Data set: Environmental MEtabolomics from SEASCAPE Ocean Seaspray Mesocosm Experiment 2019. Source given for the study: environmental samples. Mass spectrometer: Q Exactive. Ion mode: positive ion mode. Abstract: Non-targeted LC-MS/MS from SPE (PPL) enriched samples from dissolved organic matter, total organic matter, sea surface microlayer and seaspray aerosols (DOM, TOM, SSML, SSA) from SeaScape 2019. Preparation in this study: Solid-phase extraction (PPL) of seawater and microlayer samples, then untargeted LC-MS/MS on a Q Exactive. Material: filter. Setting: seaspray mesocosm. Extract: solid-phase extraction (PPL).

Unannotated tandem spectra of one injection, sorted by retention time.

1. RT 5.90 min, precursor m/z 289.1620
[peak_mz 289.1616 y 1.00; peak_mz 271.1511 y 0.92; peak_mz 257.1355 y 0.68]

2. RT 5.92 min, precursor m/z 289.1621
[peak_mz 289.1618 y 1.00; peak_mz 271.1513 y 0.81; peak_mz 257.1357 y 0.74; peak_mz 219.0896 y 0.03]

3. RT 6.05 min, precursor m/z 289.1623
[peak_mz 271.1513 y 1.00; peak_mz 289.1619 y 0.83; peak_mz 257.1357 y 0.29]

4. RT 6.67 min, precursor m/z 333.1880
[peak_mz 315.1779 y 1.00; peak_mz 333.1884 y 0.59; peak_mz 316.1812 y 0.12]

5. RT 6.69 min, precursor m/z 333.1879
[peak_mz 315.1776 y 1.00; peak_mz 333.1881 y 0.58; peak_mz 316.1810 y 0.13]

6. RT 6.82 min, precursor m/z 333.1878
[peak_mz 315.1774 y 1.00; peak_mz 333.1878 y 0.60; peak_mz 316.1808 y 0.11]

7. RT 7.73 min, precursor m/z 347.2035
[peak_mz 315.1773 y 1.00; peak_mz 347.2046 y 0.49; peak_mz 329.1932 y 0.44]

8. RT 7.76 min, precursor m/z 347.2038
[peak_mz 315.1774 y 1.00; peak_mz 329.1933 y 0.66; peak_mz 347.2049 y 0.58]

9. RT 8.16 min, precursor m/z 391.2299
[peak_mz 373.2196 y 1.00; peak_mz 391.2301 y 0.42; peak_mz 374.2230 y 0.17]

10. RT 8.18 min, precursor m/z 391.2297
[peak_mz 373.2193 y 1.00; peak_mz 391.2298 y 0.44; peak_mz 374.2227 y 0.18]

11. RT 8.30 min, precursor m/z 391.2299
[peak_mz 373.2197 y 1.00; peak_mz 391.2303 y 0.42; peak_mz 374.2232 y 0.17]

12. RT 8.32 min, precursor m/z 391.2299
[peak_mz 373.2197 y 1.00; peak_mz 391.2303 y 0.43; peak_mz 374.2231 y 0.17]

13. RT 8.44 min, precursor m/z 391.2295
[peak_mz 373.2197 y 1.00; peak_mz 391.2303 y 0.43; peak_mz 374.2231 y 0.17]

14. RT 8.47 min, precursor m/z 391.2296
[peak_mz 373.2196 y 1.00; peak_mz 391.2301 y 0.42; peak_mz 374.2229 y 0.17]

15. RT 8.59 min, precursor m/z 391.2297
[peak_mz 373.2196 y 1.00; peak_mz 391.2302 y 0.44; peak_mz 374.2231 y 0.17]

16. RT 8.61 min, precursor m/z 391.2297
[peak_mz 373.2195 y 1.00; peak_mz 391.2301 y 0.43; peak_mz 374.2229 y 0.16]

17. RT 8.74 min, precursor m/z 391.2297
[peak_mz 373.2196 y 1.00; peak_mz 391.2303 y 0.44; peak_mz 374.2231 y 0.12]

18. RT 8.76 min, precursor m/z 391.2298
[peak_mz 373.2193 y 1.00; peak_mz 391.2299 y 0.44; peak_mz 374.2226 y 0.10]

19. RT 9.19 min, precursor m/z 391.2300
[peak_mz 373.2195 y 1.00; peak_mz 391.2282 y 0.63]

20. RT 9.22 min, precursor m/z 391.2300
[peak_mz 391.2261 y 1.00; peak_mz 373.2191 y 0.82; peak_mz 333.2143 y 0.05; peak_mz 332.2121 y 0.04]

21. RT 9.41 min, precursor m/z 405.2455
[peak_mz 373.2195 y 1.00; peak_mz 387.2350 y 0.58; peak_mz 405.2455 y 0.46]

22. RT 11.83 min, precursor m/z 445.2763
[peak_mz 445.2766 y 1.00]

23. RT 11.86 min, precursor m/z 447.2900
[peak_mz 447.2916 y 1.00; peak_mz 446.2804 y 0.49]

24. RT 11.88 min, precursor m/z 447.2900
[peak_mz 447.2913 y 1.00; peak_mz 446.2800 y 0.51]

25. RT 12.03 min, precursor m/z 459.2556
[peak_mz 387.2348 y 1.00; peak_mz 459.2558 y 0.49; peak_mz 388.2382 y 0.13]

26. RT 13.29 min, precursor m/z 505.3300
[peak_mz 505.3345 y 1.00; peak_mz 504.3222 y 0.25]

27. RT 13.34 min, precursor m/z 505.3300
[peak_mz 505.3337 y 1.00; peak_mz 504.3221 y 0.35]

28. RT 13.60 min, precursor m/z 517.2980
[peak_mz 445.2772 y 1.00; peak_mz 517.2981 y 0.48; peak_mz 446.2804 y 0.10]

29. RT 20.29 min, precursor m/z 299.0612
[peak_mz 95.0851 y 1.00; peak_mz 109.1008 y 0.87; peak_mz 285.0260 y 0.78; peak_mz 281.1537 y 0.56; peak_mz 197.1319 y 0.56; peak_mz 229.1947 y 0.55; peak_mz 281.2241 y 0.53; peak_mz 147.0811 y 0.53; peak_mz 225.1630 y 0.52; peak_mz 239.1786 y 0.51]

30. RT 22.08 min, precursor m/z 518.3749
[peak_mz 361.1924 y 1.00; peak_mz 417.2549 y 0.19; peak_mz 305.1301 y 0.15]

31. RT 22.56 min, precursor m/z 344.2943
[peak_mz 344.2939 y 1.00; peak_mz 169.0970 y 0.06; peak_mz 177.8076 y 0.05; peak_mz 291.0539 y 0.05; peak_mz 57.0846 y 0.05]
